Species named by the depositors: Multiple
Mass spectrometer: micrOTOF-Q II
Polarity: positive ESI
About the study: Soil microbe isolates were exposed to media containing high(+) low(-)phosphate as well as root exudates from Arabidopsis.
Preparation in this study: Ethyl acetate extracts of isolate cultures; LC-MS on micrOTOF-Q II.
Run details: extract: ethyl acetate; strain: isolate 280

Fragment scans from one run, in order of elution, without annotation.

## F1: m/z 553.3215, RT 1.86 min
147.070 102
211.144 274
227.101 73
244.126 999
245.125 73
246.132 108
292.198 55
310.217 100
325.177 85
339.175 51
341.242 57
351.819 97
361.813 93
368.876 55
383.132 87
405.130 83
406.191 79
410.678 73
423.327 110
433.129 55
441.264 87
442.827 77
459.510 51
466.834 85
491.447 93

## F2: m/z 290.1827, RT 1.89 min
123.106 117
145.042 162
174.893 78
184.126 86
193.135 265
202.103 999
203.112 88
224.914 72
237.048 80
284.188 109

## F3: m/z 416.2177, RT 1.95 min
123.107 176
145.043 146
155.071 53
159.057 283
165.099 48
176.089 38
179.040 61
202.102 267
203.106 70
216.119 999
217.120 92
218.129 59
229.889 59
241.138 130
267.852 51
275.018 61
280.895 49
284.173 59
285.183 41
290.893 44
302.179 72
310.928 36
323.333 56
329.902 61
354.878 61
366.862 44
384.728 55
416.224 390

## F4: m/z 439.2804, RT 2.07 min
116.066 166
143.085 92
183.144 546
202.108 113
211.141 999
212.140 87
229.151 376
267.112 83
290.920 81
313.117 92
320.823 98
324.223 316
326.205 288
332.853 113
359.670 100
360.154 85
360.860 115
361.849 98
369.882 100
374.669 98
378.070 115
378.864 122
382.184 105
382.321 111
395.202 201
403.177 107
431.193 113
437.210 111

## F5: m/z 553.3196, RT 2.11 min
155.102 50
195.104 40
200.137 74
229.151 303
230.160 72
233.147 39
241.076 56
263.132 105
296.868 44
307.117 43
318.157 63
324.338 37
326.204 999
327.239 44
339.669 63
360.192 89
397.158 67
413.426 43
414.312 70
424.302 43
428.721 62
462.181 49
466.462 54
472.179 62
487.235 60
492.280 56
544.292 63
550.767 43

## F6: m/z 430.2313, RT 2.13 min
123.108 156
143.090 72
159.059 238
202.105 105
216.122 999
217.123 212
235.168 70
242.140 236
245.129 44
278.139 51
284.869 58
285.185 143
293.870 68
301.161 66
303.015 66
310.152 101
310.884 54
312.864 65
325.328 100
340.879 115
351.109 80
365.913 70
370.218 70
380.177 47
380.651 47
387.170 47
394.852 86
428.238 220

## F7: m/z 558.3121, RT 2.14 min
199.149 144
216.119 74
229.170 65
263.138 899
264.141 133
272.881 102
284.867 67
326.208 70
338.001 67
346.151 54
347.158 85
360.188 999
361.190 220
363.138 89
372.174 61
410.366 96
416.198 87
428.856 96
430.208 78
438.269 70
453.024 65
459.200 72

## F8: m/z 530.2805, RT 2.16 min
120.074 68
121.073 47
127.080 101
155.075 571
183.152 105
217.134 62
229.152 999
230.156 110
231.160 67
245.130 58
255.113 34
256.141 37
274.158 121
284.138 219
302.153 136
317.130 45
321.122 45
372.169 44
376.218 152
377.225 66
383.237 44
393.662 42
395.857 50
396.215 39
402.169 47
410.676 55
447.237 51
494.272 82

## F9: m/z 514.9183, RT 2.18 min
171.145 380
195.105 137
199.147 185
209.089 350
227.103 316
245.115 999
261.157 193
298.879 148
306.144 137
338.158 196
342.178 484
343.176 193
355.160 174
358.212 215
387.672 151
401.688 129
409.153 129
427.271 442
455.265 957
456.269 372
456.768 134
457.279 154
458.704 131
466.148 131
469.226 243
472.291 285
473.286 249
513.264 224

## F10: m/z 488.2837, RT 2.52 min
177.126 63
314.859 142
318.202 78
319.233 118
337.250 356
338.255 122
368.885 84
395.246 84
397.336 70
409.783 78
410.842 93
412.285 500
413.267 999
414.268 240
415.263 73
426.283 79
428.856 64
430.293 101
431.286 82
446.864 113
452.268 113
454.268 69
468.250 148
470.290 799
470.947 67
471.292 420
477.444 64
486.259 250

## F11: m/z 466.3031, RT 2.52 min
145.097 31
158.076 106
173.123 30
199.144 43
209.134 47
213.163 76
227.151 76
241.186 37
277.192 31
293.227 63
295.229 50
309.244 30
319.241 371
320.242 97
337.251 755
338.254 162
339.262 36
412.283 999
413.288 283
414.290 52
430.291 75

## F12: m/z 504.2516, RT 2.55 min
138.081 56
284.687 49
306.196 64
324.372 57
332.203 58
337.247 39
358.136 54
382.845 61
389.065 54
390.840 54
393.217 53
402.230 57
406.229 50
418.066 37
422.232 56
422.723 57
424.245 149
440.268 57
442.087 35
442.260 167
450.225 39
460.264 93
461.254 46
468.242 149
469.225 99
486.250 999
487.255 126
488.265 44

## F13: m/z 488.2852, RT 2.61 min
267.081 277
314.857 365
332.865 436
334.740 341
342.816 357
350.879 254
352.116 301
368.882 373
374.814 484
391.259 333
392.829 460
394.836 309
395.250 214
410.845 516
412.831 214
413.260 452
414.276 246
428.848 999
430.857 524
446.865 412
447.864 301
452.260 230
464.882 428
470.288 944
471.288 373
486.248 333

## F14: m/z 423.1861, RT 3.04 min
222.901 360
313.195 999
332.134 693
352.154 559

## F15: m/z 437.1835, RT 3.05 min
281.987 530
303.115 629
314.837 543
366.859 456
368.885 999

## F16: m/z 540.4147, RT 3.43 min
283.262 482
284.263 91
340.320 999
341.323 302
342.326 32
366.332 73
540.420 188

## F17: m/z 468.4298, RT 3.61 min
311.291 579
312.296 92
328.321 149
368.350 999
369.353 252
412.376 30

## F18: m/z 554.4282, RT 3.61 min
283.261 410
300.282 38
340.320 999
341.331 189
342.317 48
367.336 106
368.353 45
489.137 35
551.354 332
552.351 93

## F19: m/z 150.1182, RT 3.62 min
120.074 25
134.088 123
135.097 659
136.103 102
150.121 999

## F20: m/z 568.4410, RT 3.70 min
123.108 64
311.291 330
312.294 126
328.320 34
368.350 999
369.350 227
370.357 31
394.357 55
566.379 31
568.449 215

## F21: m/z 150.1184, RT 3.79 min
120.071 40
134.087 116
135.096 610
136.100 111
150.120 999

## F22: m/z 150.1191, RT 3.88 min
122.092 20
134.087 109
135.097 416
136.100 51
150.123 999

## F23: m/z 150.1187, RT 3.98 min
120.074 45
121.083 17
134.090 117
135.098 440
136.103 98
150.122 999

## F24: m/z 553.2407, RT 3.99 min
285.099 355
311.299 408
419.181 999
420.187 505
551.337 677

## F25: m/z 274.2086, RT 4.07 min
242.151 93
244.168 83
258.180 999
259.189 892
260.191 317

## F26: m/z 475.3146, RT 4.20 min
284.164 357
427.284 556
472.254 999
472.754 414
473.265 556

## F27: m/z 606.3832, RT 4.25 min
547.435 852
567.469 764
603.468 999

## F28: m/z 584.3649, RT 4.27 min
150.126 642
312.869 767
519.302 999
545.368 500
582.345 695
582.599 678

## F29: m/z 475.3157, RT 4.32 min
125.125 31
250.057 202
251.058 73
306.121 495
307.120 118
362.185 999
363.185 259
364.186 81
418.245 210
419.247 113

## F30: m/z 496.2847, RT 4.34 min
222.908 70
364.191 70
385.161 160
441.216 999
442.224 224
493.317 127
493.848 84
494.286 74

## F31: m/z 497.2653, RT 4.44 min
158.963 116
172.122 128
301.215 100
365.176 119
385.149 103
441.218 999
442.229 260
443.204 153
455.279 135
494.290 207
495.357 166

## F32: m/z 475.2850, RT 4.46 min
251.045 606
252.048 108
307.108 999
308.111 276
309.109 91
362.198 64
363.172 946
364.176 300
365.173 62
420.245 44
435.274 68
471.387 48
473.278 71

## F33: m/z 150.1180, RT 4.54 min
120.072 29
134.089 112
135.097 502
136.102 79
150.122 999

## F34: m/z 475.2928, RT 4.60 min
251.049 981
307.108 999
363.179 473
364.191 859
433.248 718
435.269 491
436.274 736
472.463 718
472.765 753
473.365 526

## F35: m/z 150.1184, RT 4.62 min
122.088 21
134.090 114
135.098 568
136.102 49
150.122 999

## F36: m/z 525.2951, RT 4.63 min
275.114 941
300.196 291
322.863 378
342.865 242
368.358 281
460.807 378
481.287 999
482.285 359
482.480 252
522.584 388
523.304 252
523.580 310

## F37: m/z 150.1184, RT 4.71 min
120.074 29
134.089 106
135.096 587
136.098 82
150.121 999

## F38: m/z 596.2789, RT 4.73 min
137.991 114
283.255 100
309.121 80
312.324 61
340.353 78
441.208 133
442.211 257
497.278 999
498.275 313
537.317 206
553.455 57
593.475 90

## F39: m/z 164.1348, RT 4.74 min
134.091 109
135.095 165
149.113 276
150.120 54
164.138 999

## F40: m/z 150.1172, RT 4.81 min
120.077 21
134.088 156
135.096 608
136.101 130
150.120 999

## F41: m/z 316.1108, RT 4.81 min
154.010 62
163.101 184
259.040 57
260.053 999
261.055 99
262.052 380
300.094 77
300.227 420
301.089 103
301.238 233
302.081 64

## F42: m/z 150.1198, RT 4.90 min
120.070 30
134.087 117
135.096 543
136.098 55
150.120 999

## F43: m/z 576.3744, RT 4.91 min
329.222 16
360.829 13
404.818 11
535.293 31
537.384 24
573.489 19
574.400 21
574.822 10
576.380 999

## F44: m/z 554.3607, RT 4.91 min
270.280 7
309.274 6
311.294 9
313.180 13
370.258 6
447.073 8
495.290 6
548.413 6
551.323 184
551.616 11
551.900 7
552.326 98
552.513 20
554.368 999

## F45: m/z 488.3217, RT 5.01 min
240.933 206
300.888 349
308.905 262
322.863 198
403.235 278
413.263 341
447.279 714
448.270 214
449.282 999
451.296 325
467.282 206
484.290 460
485.309 317
486.259 285
486.505 396

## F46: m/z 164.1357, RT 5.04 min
120.071 73
134.086 225
135.098 214
148.105 96
149.115 228
150.120 44
164.139 999

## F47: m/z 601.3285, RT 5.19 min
312.296 53
327.762 36
328.166 999
329.171 161
330.175 74
346.177 46
563.439 34
566.302 42
598.391 48
598.601 44
598.926 31
599.330 341
599.525 38

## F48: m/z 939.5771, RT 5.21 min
219.173 197
259.173 127
260.179 48
631.417 56
637.416 71
638.416 32
639.421 49
659.394 40
661.415 145
662.412 57
663.424 33
935.569 77
936.560 114
937.584 999

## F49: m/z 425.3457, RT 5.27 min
242.851 115
360.844 119
383.067 110
423.327 999

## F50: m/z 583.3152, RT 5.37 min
164.130 413
330.898 413
441.230 358
497.276 999
498.291 434
540.324 271
541.329 391
580.548 304
580.682 445
581.368 576

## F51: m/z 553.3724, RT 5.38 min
311.293 686
513.396 624
550.346 452
550.635 936
551.377 999
